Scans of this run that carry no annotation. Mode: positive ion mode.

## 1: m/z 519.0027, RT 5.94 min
• m/z=162.9521, I=63
• m/z=193.9376, I=161
• m/z=229.9770, I=365
• m/z=251.1681, I=351
• m/z=295.1577, I=218
• m/z=298.8904, I=368
• m/z=310.8642, I=375
• m/z=332.9539, I=175
• m/z=341.2434, I=211
• m/z=344.8233, I=274
• m/z=349.9725, I=221
• m/z=374.8246, I=274
• m/z=394.7786, I=218
• m/z=413.2867, I=372
• m/z=416.3777, I=372
• m/z=428.7768, I=168
• m/z=438.8494, I=263
• m/z=439.9086, I=232
• m/z=453.9620, I=151
• m/z=456.0699, I=235
• m/z=458.9105, I=260
• m/z=471.8776, I=200
• m/z=480.9477, I=186
• m/z=483.1756, I=123
• m/z=484.8501, I=225
• m/z=498.4847, I=719
• m/z=498.9998, I=175
• m/z=500.0957, I=319
• m/z=502.8173, I=168
• m/z=502.8987, I=200
• m/z=507.4926, I=1000
• m/z=508.0059, I=912
• m/z=510.5014, I=172
• m/z=516.2963, I=221

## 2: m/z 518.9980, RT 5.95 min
• m/z=321.9582, I=184
• m/z=350.8438, I=117
• m/z=360.7981, I=138
• m/z=363.3161, I=173
• m/z=376.3899, I=103
• m/z=386.4752, I=371
• m/z=395.8924, I=276
• m/z=413.4193, I=249
• m/z=426.9236, I=179
• m/z=440.8107, I=279
• m/z=444.8383, I=179
• m/z=446.2673, I=146
• m/z=447.8532, I=122
• m/z=451.5009, I=154
• m/z=452.9263, I=154
• m/z=460.3282, I=146
• m/z=460.8461, I=141
• m/z=462.8229, I=298
• m/z=470.8589, I=255
• m/z=480.5037, I=274
• m/z=489.5443, I=314
• m/z=492.2242, I=138
• m/z=498.4877, I=545
• m/z=498.8198, I=225
• m/z=498.9954, I=255
• m/z=499.2576, I=217
• m/z=502.8067, I=247
• m/z=505.2760, I=230
• m/z=505.4127, I=119
• m/z=505.7851, I=135
• m/z=507.3813, I=117
• m/z=507.4940, I=1000
• m/z=508.0090, I=366
• m/z=508.3770, I=95
• m/z=508.4553, I=328
• m/z=510.0013, I=312

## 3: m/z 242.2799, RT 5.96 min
• m/z=100.9886, I=223
• m/z=105.0346, I=143
• m/z=121.0046, I=147
• m/z=165.1587, I=104
• m/z=187.0851, I=122
• m/z=212.1439, I=197
• m/z=222.9457, I=131
• m/z=223.0677, I=143
• m/z=226.0225, I=211
• m/z=242.2830, I=1000

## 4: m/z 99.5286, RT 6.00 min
• m/z=83.8774, I=301
• m/z=88.0219, I=1000

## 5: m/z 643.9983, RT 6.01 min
• m/z=403.7602, I=966
• m/z=421.5019, I=509
• m/z=426.8386, I=823
• m/z=454.8220, I=560
• m/z=460.8651, I=551
• m/z=470.7895, I=1000
• m/z=479.0227, I=229
• m/z=480.7315, I=839
• m/z=490.2625, I=153
• m/z=504.7768, I=339
• m/z=508.8880, I=670
• m/z=517.9130, I=331
• m/z=558.7545, I=399
• m/z=571.0251, I=695
• m/z=573.7120, I=466
• m/z=579.3904, I=153
• m/z=609.0983, I=458
• m/z=610.7647, I=187
• m/z=619.3210, I=441
• m/z=626.7582, I=110
• m/z=627.7380, I=958
• m/z=628.0546, I=483
• m/z=637.8656, I=492
• m/z=639.6757, I=466

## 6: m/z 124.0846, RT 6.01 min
• m/z=86.9915, I=105
• m/z=124.0874, I=1000

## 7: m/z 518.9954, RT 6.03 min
• m/z=156.1821, I=39
• m/z=187.9451, I=108
• m/z=228.9092, I=131
• m/z=263.0022, I=120
• m/z=271.8724, I=130
• m/z=308.0144, I=43
• m/z=341.9358, I=139
• m/z=352.8702, I=164
• m/z=389.0124, I=157
• m/z=406.9048, I=153
• m/z=428.8269, I=282
• m/z=435.2018, I=145
• m/z=455.3240, I=31
• m/z=455.9655, I=33
• m/z=458.9991, I=145
• m/z=462.9133, I=157
• m/z=464.9058, I=141
• m/z=474.1079, I=186
• m/z=478.8579, I=199
• m/z=480.5412, I=155
• m/z=483.3326, I=77
• m/z=483.8704, I=112
• m/z=484.8577, I=128
• m/z=489.9796, I=118
• m/z=498.5011, I=269
• m/z=498.9176, I=83
• m/z=498.9980, I=279
• m/z=506.8323, I=155
• m/z=507.4940, I=1000
• m/z=507.9971, I=362
• m/z=516.4027, I=172
• m/z=517.0185, I=157
• m/z=517.2206, I=137
• m/z=517.2855, I=133

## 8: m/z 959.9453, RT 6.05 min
• m/z=245.9276, I=68
• m/z=246.1050, I=24
• m/z=372.8027, I=78
• m/z=459.8755, I=82
• m/z=537.7814, I=58
• m/z=565.0151, I=80
• m/z=600.7677, I=26
• m/z=621.7555, I=96
• m/z=705.2441, I=34
• m/z=714.7020, I=47
• m/z=772.6738, I=107
• m/z=786.6134, I=53
• m/z=798.6264, I=107
• m/z=803.3798, I=28
• m/z=811.5447, I=91
• m/z=861.1039, I=70
• m/z=899.5502, I=78
• m/z=957.9984, I=168
• m/z=958.0409, I=97
• m/z=959.9579, I=1000

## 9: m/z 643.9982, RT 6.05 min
• m/z=278.9074, I=51
• m/z=282.9080, I=53
• m/z=335.8102, I=54
• m/z=344.3383, I=45
• m/z=344.8701, I=43
• m/z=363.0410, I=25
• m/z=391.3048, I=32
• m/z=449.4519, I=45
• m/z=453.2696, I=12
• m/z=457.7265, I=53
• m/z=467.8703, I=47
• m/z=475.1701, I=11
• m/z=483.8077, I=11
• m/z=490.8280, I=43
• m/z=506.2221, I=11
• m/z=529.7905, I=68
• m/z=538.9407, I=11
• m/z=539.7551, I=46
• m/z=544.7757, I=30
• m/z=551.1360, I=36
• m/z=553.3110, I=15
• m/z=554.2671, I=10
• m/z=556.2682, I=50
• m/z=577.9214, I=33
• m/z=582.7781, I=32
• m/z=615.4215, I=38
• m/z=622.6984, I=33
• m/z=628.7593, I=40
• m/z=641.3766, I=117
• m/z=644.0076, I=1000

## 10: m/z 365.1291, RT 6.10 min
• m/z=206.9754, I=115
• m/z=235.1096, I=41
• m/z=254.8674, I=124
• m/z=266.9623, I=228
• m/z=268.1202, I=21
• m/z=288.1674, I=207
• m/z=290.8908, I=161
• m/z=301.9102, I=292
• m/z=321.1825, I=113
• m/z=365.1327, I=1000

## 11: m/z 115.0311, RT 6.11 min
• m/z=102.5074, I=1000
• m/z=113.5082, I=154
• m/z=115.0293, I=666

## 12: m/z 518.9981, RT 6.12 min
• m/z=100.9876, I=45
• m/z=218.8668, I=174
• m/z=234.8399, I=199
• m/z=238.9544, I=230
• m/z=253.1191, I=136
• m/z=266.9021, I=295
• m/z=294.8443, I=131
• m/z=295.3404, I=174
• m/z=321.9241, I=96
• m/z=332.9347, I=192
• m/z=395.9681, I=174
• m/z=410.8253, I=114
• m/z=431.1648, I=197
• m/z=431.9445, I=88
• m/z=442.4883, I=202
• m/z=480.9881, I=369
• m/z=498.4969, I=225
• m/z=498.5280, I=265
• m/z=498.9083, I=111
• m/z=502.8704, I=106
• m/z=504.1149, I=104
• m/z=505.0207, I=81
• m/z=507.4903, I=1000

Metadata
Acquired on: maXis
Study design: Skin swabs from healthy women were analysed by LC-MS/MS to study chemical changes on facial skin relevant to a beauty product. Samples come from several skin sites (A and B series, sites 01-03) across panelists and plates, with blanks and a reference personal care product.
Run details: run type: pooled QC; method: C18 reverse phase, ESI positive, maXis
Study: Shiseido skin samples
